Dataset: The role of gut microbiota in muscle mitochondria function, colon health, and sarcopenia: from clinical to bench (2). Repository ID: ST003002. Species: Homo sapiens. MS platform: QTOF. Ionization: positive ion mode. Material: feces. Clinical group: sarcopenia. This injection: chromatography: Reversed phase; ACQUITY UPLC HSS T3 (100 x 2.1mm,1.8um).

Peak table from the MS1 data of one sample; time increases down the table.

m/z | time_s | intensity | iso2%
625.4 | 350 | 6.5e2 | -
611.3 | 350 | 5.7e2 | -
720.4 | 350 | 3.2e2 | -
593.3 | 351 | 8.3e2 | -
299.1 | 351 | 6.7e2 | -
283.2 | 351 | 4.6e2 | -
378.2 | 351 | 4.2e2 | -
241.0 | 351 | 4.0e2 | -
321.2 | 351 | 3.9e2 | -
309.2 | 351 | 5.6e2 | -
337.1 | 351 | 5.2e2 | -
241.1 | 351 | 4.0e2 | -
549.4 | 351 | 2.8e2 | -
107.1 | 352 | 5.3e2 | -
353.2 | 352 | 4.5e2 | -
438.2 | 352 | 2.9e2 | -
300.2 | 353 | 5.2e2 | -
321.2 | 353 | 2.9e2 | -
158.0 | 353 | 2.8e2 | -
194.0 | 353 | 2.4e2 | -
365.2 | 353 | 5.0e2 | -
83.0 | 354 | 3.2e2 | -
295.2 | 356 | 7.7e2 | -
311.2 | 356 | 3.8e2 | -
305.2 | 356 | 8.6e2 | -
253.2 | 356 | 3.3e2 | -
213.1 | 357 | 5.7e2 | -
281.2 | 357 | 5.1e2 | -
325.2 | 358 | 5.7e2 | -
159.0 | 358 | 5.4e2 | -
225.2 | 358 | 4.3e2 | -
81.0 | 358 | 3.6e2 | -
127.1 | 358 | 3.4e2 | -
95.1 | 359 | 3.8e2 | -
265.2 | 359 | 1.0e3 | -
295.2 | 359 | 9.0e2 | -
472.3 | 359 | 4.4e2 | -
331.2 | 360 | 6.2e2 | -
367.2 | 360 | 4.2e2 | -
187.1 | 360 | 3.8e2 | -
